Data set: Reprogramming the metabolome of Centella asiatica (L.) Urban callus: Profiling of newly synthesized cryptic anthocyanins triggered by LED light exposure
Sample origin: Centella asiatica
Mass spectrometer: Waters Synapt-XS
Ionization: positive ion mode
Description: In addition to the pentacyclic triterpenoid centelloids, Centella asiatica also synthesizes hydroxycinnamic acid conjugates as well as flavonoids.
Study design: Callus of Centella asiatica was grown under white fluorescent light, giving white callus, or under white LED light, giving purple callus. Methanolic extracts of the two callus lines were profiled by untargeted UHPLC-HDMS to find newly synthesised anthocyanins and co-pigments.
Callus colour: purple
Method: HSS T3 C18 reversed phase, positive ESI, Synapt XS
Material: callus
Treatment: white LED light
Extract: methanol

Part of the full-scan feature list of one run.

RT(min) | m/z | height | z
9.56 | 357.116 | 4.6e2 | -
9.56 | 339.109 | 4.5e2 | -
9.56 | 692.333 | 4.3e2 | 2
9.56 | 524.240 | 3.9e2 | 2
9.56 | 213.059 | 3.7e2 | -
9.56 | 519.191 | 3.5e2 | -
9.56 | 400.195 | 3.2e2 | -
9.56 | 673.358 | 2.7e2 | -
9.56 | 696.332 | 2.5e2 | 1
9.56 | 425.249 | 2.5e2 | -
9.56 | 586.265 | 2.5e2 | -
9.56 | 465.181 | 2.2e2 | -
9.56 | 249.613 | 2.2e2 | -
9.57 | 407.230 | 7.0e2 | 1
9.57 | 498.163 | 6.9e2 | -
9.57 | 445.186 | 3.1e2 | -
9.57 | 673.347 | 2.2e2 | -
9.57 | 371.199 | 2.0e2 | -
9.57 | 401.189 | 2.0e2 | -
9.57 | 585.254 | 7.0e2 | -
9.57 | 356.148 | 2.5e2 | -
9.58 | 462.200 | 3.7e2 | 1
9.58 | 356.156 | 3.6e2 | -
9.58 | 197.100 | 4.3e2 | -
9.58 | 431.145 | 2.5e2 | -
9.58 | 467.159 | 2.4e2 | -
9.59 | 519.198 | 4.6e2 | -
9.59 | 163.090 | 4.9e2 | -
9.61 | 388.192 | 2.8e2 | -
9.61 | 700.283 | 2.3e2 | -
9.61 | 539.338 | 2.1e2 | -
9.61 | 700.294 | 2.0e2 | -
9.61 | 437.238 | 4.5e2 | 1
9.62 | 282.123 | 2.7e2 | -
9.62 | 388.203 | 2.3e2 | -
9.62 | 437.244 | 5.2e2 | 1
9.62 | 171.162 | 2.6e2 | -
9.62 | 502.267 | 3.0e2 | -
9.62 | 556.166 | 2.4e2 | -
9.63 | 460.219 | 2.1e2 | -
9.63 | 248.156 | 2.0e2 | -
9.63 | 459.237 | 4.9e2 | -
9.64 | 369.132 | 5.0e2 | -
9.64 | 287.191 | 2.2e2 | -
9.64 | 385.187 | 2.1e2 | -
9.64 | 401.191 | 2.0e2 | -
9.64 | 401.186 | 2.2e2 | -
9.65 | 415.194 | 3.7e2 | -
9.65 | 200.005 | 2.6e2 | -
9.65 | 187.145 | 2.6e2 | -
9.65 | 431.178 | 2.1e2 | -
9.65 | 564.407 | 2.7e2 | -
9.66 | 354.319 | 2.7e2 | -
9.66 | 453.172 | 2.5e2 | -
9.66 | 280.128 | 2.8e2 | -
9.67 | 467.138 | 3.9e2 | 1
9.67 | 490.237 | 3.0e2 | -
9.67 | 447.205 | 2.9e2 | -
9.67 | 280.122 | 2.6e2 | -
9.67 | 879.339 | 2.1e2 | 1
9.67 | 427.203 | 2.4e2 | -
9.67 | 340.253 | 2.1e2 | -
9.68 | 427.191 | 2.7e2 | -
9.68 | 463.216 | 2.2e2 | -
9.69 | 249.083 | 4.7e2 | -
9.69 | 375.140 | 2.6e2 | -
9.69 | 617.334 | 3.3e2 | -
9.69 | 301.154 | 2.7e2 | -
9.69 | 229.100 | 2.6e2 | -
9.69 | 479.145 | 4.3e2 | 1
9.69 | 357.128 | 2.4e2 | -
9.70 | 290.113 | 6.3e2 | -
9.70 | 497.157 | 4.8e2 | -
9.70 | 541.312 | 3.7e2 | -
9.70 | 224.149 | 3.6e2 | -
9.71 | 239.111 | 4.2e2 | -
9.71 | 311.249 | 2.2e2 | -
9.71 | 477.233 | 4.7e2 | 1
9.71 | 477.216 | 3.5e2 | -
9.72 | 217.128 | 4.5e2 | -
9.72 | 939.358 | 4.1e2 | 1
9.72 | 459.208 | 2.5e2 | -
9.72 | 342.142 | 2.1e2 | -
9.72 | 459.192 | 2.8e2 | 1
9.73 | 939.376 | 3.6e2 | -
9.73 | 293.240 | 4.1e2 | -
9.73 | 454.269 | 3.0e2 | -
9.73 | 280.125 | 2.9e2 | -
9.73 | 171.164 | 2.9e2 | -
9.73 | 541.324 | 2.5e2 | 1
9.73 | 247.190 | 4.4e2 | -
9.73 | 200.007 | 2.2e2 | -
9.75 | 541.301 | 3.2e2 | 1
9.75 | 501.177 | 2.2e2 | -
9.76 | 315.165 | 4.4e2 | -
9.76 | 531.194 | 3.1e2 | -
9.76 | 200.010 | 2.6e2 | -
9.76 | 187.144 | 2.6e2 | -
9.76 | 284.167 | 2.5e2 | -
9.76 | 280.123 | 3.0e2 | -
9.77 | 459.216 | 3.0e2 | -
9.77 | 367.203 | 2.4e2 | -
9.77 | 401.217 | 3.0e2 | -
9.78 | 345.182 | 5.0e2 | -
9.78 | 531.200 | 4.3e2 | 1
9.78 | 359.180 | 2.6e2 | -
9.78 | 501.186 | 2.1e2 | -
9.78 | 387.142 | 4.6e2 | 1
9.78 | 363.199 | 3.4e2 | -
9.78 | 459.225 | 3.3e2 | -
9.78 | 398.235 | 3.0e2 | -
9.78 | 733.267 | 2.2e2 | -
9.79 | 345.187 | 4.0e2 | -
9.79 | 454.273 | 2.3e2 | -
9.79 | 224.153 | 2.4e2 | -
9.79 | 381.207 | 2.0e2 | -
9.79 | 351.118 | 4.3e2 | -
9.80 | 429.213 | 6.9e2 | 1
9.80 | 365.214 | 5.3e2 | -
9.80 | 429.207 | 5.5e2 | 1
9.80 | 407.232 | 4.5e2 | -
9.81 | 354.315 | 2.8e2 | -
9.81 | 389.215 | 2.3e2 | -
9.81 | 519.205 | 2.0e2 | -
9.82 | 457.187 | 2.5e2 | -
9.82 | 519.197 | 2.4e2 | 1
9.82 | 441.144 | 4.5e2 | -
9.82 | 1205.373 | 3.2e2 | -
9.82 | 621.236 | 2.2e2 | -
9.83 | 423.132 | 6.2e2 | 1
9.83 | 293.238 | 5.7e2 | 1
9.83 | 625.175 | 3.3e2 | 1
9.83 | 224.149 | 3.0e2 | -
9.83 | 181.066 | 4.4e2 | -
9.83 | 280.119 | 2.6e2 | -
9.83 | 1205.355 | 2.4e2 | -
9.83 | 585.179 | 2.1e2 | 1
9.84 | 395.228 | 3.2e2 | 1
9.84 | 461.239 | 2.4e2 | -
9.84 | 621.220 | 2.3e2 | -
9.84 | 454.265 | 2.3e2 | -
9.84 | 200.003 | 2.3e2 | -
9.84 | 295.122 | 4.0e2 | 1
9.84 | 541.322 | 2.5e2 | 1
9.84 | 608.439 | 2.3e2 | -
9.84 | 621.208 | 2.2e2 | -
9.85 | 401.219 | 5.1e2 | 1
9.85 | 608.452 | 2.2e2 | -
9.85 | 541.312 | 2.9e2 | -
9.85 | 267.128 | 2.3e2 | -
9.86 | 519.206 | 2.5e2 | -
9.86 | 194.137 | 2.6e2 | -
9.86 | 501.182 | 2.4e2 | -
9.87 | 224.145 | 2.8e2 | -
9.87 | 486.155 | 2.6e2 | -
9.87 | 519.197 | 3.6e2 | -
9.87 | 443.214 | 2.5e2 | -
9.87 | 617.330 | 2.3e2 | -
9.87 | 231.072 | 3.6e2 | -
9.87 | 213.176 | 3.1e2 | -
9.87 | 290.112 | 2.1e2 | -
9.88 | 457.190 | 4.1e2 | -
9.88 | 464.169 | 2.4e2 | -
9.88 | 383.204 | 5.4e2 | 1
9.88 | 365.194 | 2.2e2 | -
9.89 | 249.082 | 3.3e2 | -
9.89 | 729.293 | 2.8e2 | 1
9.89 | 541.307 | 2.2e2 | -
9.89 | 617.341 | 2.1e2 | -
9.89 | 457.202 | 2.5e2 | -
9.89 | 407.227 | 2.0e2 | -
9.90 | 171.165 | 2.9e2 | -
9.91 | 345.186 | 3.6e2 | -
9.91 | 301.185 | 2.8e2 | -
9.91 | 431.267 | 2.8e2 | 2
9.92 | 293.234 | 2.6e2 | -
9.92 | 398.238 | 2.9e2 | -
9.93 | 415.196 | 3.6e2 | -
9.93 | 415.206 | 3.4e2 | -
9.93 | 325.137 | 2.2e2 | -
9.93 | 398.232 | 2.0e2 | -
9.93 | 363.199 | 2.0e2 | -
9.94 | 213.178 | 2.4e2 | -
9.94 | 351.114 | 2.3e2 | -
9.94 | 280.120 | 2.1e2 | -
9.94 | 591.243 | 2.0e2 | -
9.95 | 531.199 | 6.5e2 | 1
9.95 | 388.144 | 2.6e2 | -
9.95 | 452.299 | 2.2e2 | -
9.95 | 273.192 | 2.8e2 | -
9.95 | 571.190 | 2.6e2 | 1
9.96 | 363.193 | 2.3e2 | -
9.96 | 280.124 | 2.2e2 | -
9.96 | 532.190 | 2.0e2 | -
9.96 | 345.183 | 3.2e2 | -
9.96 | 171.166 | 2.6e2 | -
9.97 | 457.211 | 3.0e2 | -
9.97 | 398.235 | 3.8e2 | -
9.97 | 401.218 | 3.6e2 | -
9.97 | 383.204 | 2.2e2 | -
